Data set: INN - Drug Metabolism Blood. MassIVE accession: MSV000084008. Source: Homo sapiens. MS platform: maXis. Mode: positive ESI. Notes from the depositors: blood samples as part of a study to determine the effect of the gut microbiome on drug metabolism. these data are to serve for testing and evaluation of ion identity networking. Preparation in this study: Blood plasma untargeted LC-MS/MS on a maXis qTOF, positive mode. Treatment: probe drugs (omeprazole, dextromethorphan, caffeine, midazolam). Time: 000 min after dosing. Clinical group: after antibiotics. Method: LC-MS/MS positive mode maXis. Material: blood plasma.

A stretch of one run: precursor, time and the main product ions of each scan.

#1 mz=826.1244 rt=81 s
147.003	7
188.072	36
205.097	42
255.962	5
274.929	6
531.841	5
544.683	6
558.015	6
622.029	100
623.035	20
624.820	8
634.782	6
644.021	15
645.033	7

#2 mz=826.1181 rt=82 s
188.072	7
203.049	4
205.095	43
205.120	7
413.966	5
423.004	5
475.275	5
524.997	5
601.074	5
603.226	5
622.029	100
623.026	29
674.677	5
766.774	5

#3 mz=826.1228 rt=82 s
188.070	11
203.059	8
205.098	26
206.108	4
358.381	3
398.169	5
452.021	4
578.871	3
622.025	100
623.035	16
624.042	8
644.016	12
711.872	4
719.064	4

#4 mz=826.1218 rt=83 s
107.971	5
188.072	23
189.082	6
203.055	7
205.099	15
206.099	9
223.032	4
312.008	4
396.948	4
485.409	4
622.029	100
623.041	8
644.017	6
651.262	4

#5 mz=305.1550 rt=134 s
80.949	6
231.864	3
287.081	3
305.158	100

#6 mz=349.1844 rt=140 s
83.028	8
103.040	10
140.066	7
163.008	12
181.014	6
226.959	8
241.048	6
244.981	16
280.998	20
304.017	8
306.010	5
331.299	5
347.112	8
349.184	100

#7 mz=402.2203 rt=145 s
84.048	15
133.968	10
159.092	44
175.119	42
239.116	13
271.174	11
280.184	12
288.204	100
289.209	22
324.204	11
378.186	17
393.713	11
397.722	10
398.465	11

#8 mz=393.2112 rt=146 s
113.038	7
114.036	6
176.052	5
229.997	7
241.062	7
278.134	9
289.147	6
308.990	14
334.105	4
335.154	5
345.088	6
347.139	6
391.209	10
393.209	100

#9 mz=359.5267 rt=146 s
86.061	18
120.080	100
175.120	20
193.110	14
210.123	81
221.272	14
254.160	39
259.151	14
286.148	15
305.167	16
322.187	46
353.859	18
354.189	44
354.864	15

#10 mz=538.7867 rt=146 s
112.085	6
159.093	10
196.866	6
228.093	6
254.158	7
262.920	6
306.154	6
395.221	6
403.739	7
472.747	8
507.267	6
527.729	8
536.297	23
538.788	100

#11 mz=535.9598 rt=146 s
175.116	46
258.151	54
315.980	27
329.672	28
345.074	33
371.806	29
399.911	34
411.197	30
416.222	48
469.139	34
481.239	30
502.229	69
534.437	38
535.958	100

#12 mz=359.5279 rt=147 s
120.082	100
121.086	24
175.118	22
177.997	16
189.105	13
210.123	57
226.973	13
254.161	19
260.130	14
272.163	13
305.173	13
306.681	18
321.189	14
322.192	42

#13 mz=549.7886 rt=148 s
110.072	10
169.078	2
175.124	3
195.091	2
271.181	1
288.111	2
296.149	8
297.153	2
298.155	2
307.121	2
324.146	10
481.769	2
540.782	2
549.788	100

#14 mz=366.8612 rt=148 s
86.097	80
110.072	100
130.062	23
158.091	53
159.090	21
173.126	27
175.118	50
271.174	42
288.202	90
296.150	36
297.151	26
306.116	54
324.145	83
360.857	40

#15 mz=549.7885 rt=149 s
110.072	12
138.067	3
159.091	4
175.115	2
216.099	2
217.087	2
267.161	2
288.107	2
296.148	10
324.142	13
453.184	2
476.261	2
540.782	3
549.789	100

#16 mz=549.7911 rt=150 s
110.071	33
156.120	5
159.093	9
165.078	7
262.095	5
270.037	5
296.148	16
306.130	6
324.145	17
404.158	6
411.862	5
452.216	8
529.754	5
549.790	100

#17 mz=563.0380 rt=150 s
273.076	6
293.013	100
294.013	32
295.011	23
308.975	6
311.040	10
407.029	7
420.059	7
443.070	8
448.003	6
496.901	6
504.029	15
505.053	10
520.059	6

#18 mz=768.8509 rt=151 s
245.094	13
274.194	13
390.138	12
442.151	29
644.009	16
645.335	52
648.802	13
675.813	14
706.689	18
706.985	17
760.899	13
765.896	13
766.219	21
768.849	100

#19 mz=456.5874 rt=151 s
111.069	35
135.045	30
141.066	33
159.089	55
182.131	27
258.914	22
262.020	25
283.169	25
296.196	23
390.230	23
402.298	24
407.250	100
408.864	25
450.915	27

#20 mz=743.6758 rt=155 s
240.135	13
268.132	8
273.110	6
304.855	6
382.177	8
504.777	6
656.345	5
680.356	14
680.859	6
681.346	6
738.014	7
738.327	6
738.661	6
743.672	100

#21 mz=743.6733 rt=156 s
344.193	12
381.132	11
553.273	12
642.952	13
671.339	11
680.341	21
680.845	12
681.350	13
705.975	11
737.672	15
737.991	11
738.334	16
740.204	14
743.670	100

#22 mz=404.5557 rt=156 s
110.072	16
159.092	17
166.060	43
175.118	17
178.135	16
201.147	20
251.148	89
252.149	31
271.180	27
288.203	100
289.205	22
327.155	19
339.663	16
401.284	24

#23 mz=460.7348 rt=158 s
120.081	17
166.085	10
167.122	9
211.122	9
259.125	16
263.140	100
292.954	9
330.665	9
351.149	9
351.179	14
363.696	9
380.034	9
400.862	9
448.383	12

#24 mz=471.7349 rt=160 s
86.098	94
110.071	14
132.102	100
159.088	21
201.126	11
245.193	14
266.010	11
296.152	15
324.146	48
326.973	11
365.163	10
375.150	10
397.178	21
453.188	13

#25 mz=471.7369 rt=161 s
86.097	100
87.096	8
110.073	17
132.101	60
133.106	11
159.095	9
245.187	29
296.152	24
297.155	12
324.141	7
341.143	9
397.184	20
435.177	7
453.189	6

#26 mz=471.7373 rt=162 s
86.096	100
132.102	43
133.104	9
157.083	6
169.074	7
197.019	6
245.185	29
296.150	14
306.132	8
324.140	16
397.176	8
406.178	6
412.993	8
435.175	8

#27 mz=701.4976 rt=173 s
370.816	4
425.918	5
457.183	5
465.132	3
486.830	4
520.773	5
538.000	3
573.803	3
588.970	3
602.011	3
644.012	100
645.017	14
653.736	3
701.500	22

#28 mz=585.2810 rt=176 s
84.020	10
239.986	10
241.140	10
272.149	10
285.126	12
299.133	29
362.118	10
388.802	13
432.165	13
446.199	10
457.185	11
463.418	12
568.244	18
585.275	100

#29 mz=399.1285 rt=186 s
83.027	8
114.963	8
181.085	100
182.090	7
183.091	12
204.896	8
205.001	8
223.096	21
248.103	12
294.936	8
310.860	8
373.150	12
383.152	8
394.842	12

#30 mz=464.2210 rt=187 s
144.054	8
215.025	8
269.126	6
270.875	6
288.163	13
297.126	34
298.128	7
345.002	7
351.093	7
394.869	6
412.292	11
414.832	6
446.853	6
464.218	100

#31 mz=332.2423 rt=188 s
85.030	28
121.014	10
145.045	15
171.139	5
197.017	12
214.085	10
223.116	9
285.096	7
291.025	8
296.087	11
332.243	100

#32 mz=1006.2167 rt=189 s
212.119	10
476.141	10
524.894	9
548.207	13
644.015	100
645.004	40
688.164	8
694.722	14
756.908	9
790.990	10
832.648	10
880.840	9
883.669	10
884.757	9

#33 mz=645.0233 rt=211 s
131.001	60
211.119	77
238.869	81
271.202	88
286.076	67
291.260	56
375.182	60
418.821	71
435.345	60
448.239	56
511.264	88
567.507	75
584.927	100
584.976	62

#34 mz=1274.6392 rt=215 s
230.116	37
1141.345	14
1149.743	16
1173.494	18
1184.317	15
1228.029	21
1243.810	24
1250.028	22
1256.044	21
1264.089	20
1264.946	19
1266.004	22
1269.169	19
1274.643	100

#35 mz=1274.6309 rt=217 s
301.156	18
1129.353	26
1133.060	18
1138.731	21
1140.157	19
1147.374	18
1230.986	18
1245.749	18
1258.808	19
1262.590	19
1263.612	22
1265.431	23
1273.002	23
1274.637	100

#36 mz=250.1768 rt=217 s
112.651	6
113.762	8
227.979	5
250.178	100

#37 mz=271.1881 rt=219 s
121.062	10
187.141	4
211.069	7
221.104	12
237.100	5
250.941	6
269.244	7
271.187	100

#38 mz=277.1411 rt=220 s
211.990	4
243.032	2
258.248	5
277.140	100

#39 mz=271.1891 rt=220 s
136.085	3
139.986	2
164.065	3
195.132	12
201.055	4
201.796	4
251.177	5
255.155	12
268.948	2
271.188	100

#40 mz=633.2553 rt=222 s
143.057	11
177.100	8
205.098	17
207.123	9
236.916	11
299.137	51
316.134	10
350.888	10
411.149	9
427.137	16
429.164	12
512.994	11
555.208	11
633.257	100

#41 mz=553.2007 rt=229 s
149.015	13
186.936	16
188.928	19
228.019	13
331.163	25
371.176	11
377.171	100
378.167	28
423.237	12
473.213	11
507.200	15
522.426	15
524.212	12
546.716	12

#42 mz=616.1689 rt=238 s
89.061	34
201.120	30
227.926	32
285.950	28
287.942	32
349.966	36
413.970	45
419.111	25
496.841	30
498.152	37
518.985	30
540.004	35
571.286	32
616.171	100

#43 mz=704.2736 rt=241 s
266.979	6
299.142	27
365.156	6
376.218	7
418.139	7
517.028	9
527.355	12
530.344	6
597.749	11
637.651	6
644.015	100
645.016	26
658.994	6
701.376	7

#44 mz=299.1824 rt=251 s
135.981	5
166.166	5
195.030	7
200.912	5
211.117	3
213.184	4
237.873	4
240.832	6
249.311	5
253.180	10
254.179	8
254.939	5
281.002	6
299.185	100

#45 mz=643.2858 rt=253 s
261.217	11
265.016	11
334.888	10
372.977	10
461.197	10
463.238	10
518.707	10
530.870	12
541.293	10
556.326	10
600.982	12
601.315	11
641.278	15
643.277	100

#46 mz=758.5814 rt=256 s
184.073	100
185.077	23
300.146	7
329.182	7
419.254	10
448.697	6
463.148	7
581.430	8
630.687	9
653.295	6
692.083	6
693.371	8
699.119	8
758.575	73

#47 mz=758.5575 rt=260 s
136.047	8
136.921	4
158.970	4
184.074	100
186.074	11
307.682	7
392.736	4
549.170	4
593.865	4
595.067	4
680.728	4
696.131	4
715.038	5
758.567	25

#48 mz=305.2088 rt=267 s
149.131	6
161.100	9
190.171	7
212.236	4
213.237	8
243.201	6
273.053	7
283.026	7
297.135	7
301.158	6
303.143	8
303.308	5
305.211	100

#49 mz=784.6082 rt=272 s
122.938	6
146.981	6
184.074	100
185.078	8
233.001	5
420.992	5
642.877	6
709.284	5
711.083	6
721.475	9
753.989	6
780.557	6
781.556	25
782.559	11

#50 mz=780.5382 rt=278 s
139.070	7
146.978	9
184.073	100
184.121	9
267.160	5
378.930	7
486.877	6
525.345	6
590.320	7
597.218	6
597.478	7
600.684	5
706.252	6
713.057	6

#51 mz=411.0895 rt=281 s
83.026	13
105.108	9
163.115	12
205.157	9
261.178	9
265.177	7
267.783	9
280.956	11
296.224	11
337.192	8
375.309	10
395.212	10
409.328	10
411.094	100

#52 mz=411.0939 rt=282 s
146.040	4
186.979	6
217.157	3
223.167	4
240.788	2
280.978	4
295.190	4
310.819	6
315.187	5
350.894	3
370.351	3
393.248	5
408.999	3
411.095	100

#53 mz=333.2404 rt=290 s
163.008	5
179.064	9
202.163	9
261.063	7
276.236	10
291.208	9
308.130	8
331.123	9
331.237	12
333.237	100

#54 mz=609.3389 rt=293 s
216.921	6
261.152	6
285.271	7
333.182	6
345.243	6
347.306	6
355.212	6
362.892	9
411.765	6
419.144	6
467.188	7
555.310	6
566.128	6
609.337	100

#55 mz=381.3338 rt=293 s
142.947	9
149.025	12
165.021	9
195.096	8
264.278	13
321.234	5
322.244	7
337.209	8
343.224	9
345.239	6
362.244	11
363.313	7
379.284	7
381.329	100

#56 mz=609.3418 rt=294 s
190.116	9
191.026	8
217.112	9
429.377	8
463.114	7
483.214	7
548.093	8
563.325	7
584.394	9
584.943	7
605.766	13
606.377	9
606.938	9
609.338	100

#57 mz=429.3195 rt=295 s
125.069	8
175.092	6
209.154	6
240.945	6
345.236	5
351.297	7
352.150	5
363.318	4
366.321	6
388.735	5
407.815	6
413.283	12
413.343	5
429.317	100

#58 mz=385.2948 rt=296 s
80.949	7
147.079	10
164.929	6
195.137	5
248.076	9
325.221	8
337.308	11
342.327	7
381.333	4
382.331	6
383.331	4
385.290	100

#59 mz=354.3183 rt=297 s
77.007	12
78.986	12
80.949	11
82.071	13
97.104	13
113.076	15
117.071	20
122.067	11
131.082	15
295.280	19
313.296	22
314.289	12
331.306	100
332.302	41

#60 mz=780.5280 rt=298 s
125.001	4
137.059	3
146.980	3
183.957	3
184.072	100
365.151	3
575.504	5
598.492	3
603.277	3
721.477	5
722.474	3
722.511	4
764.393	3
778.964	3
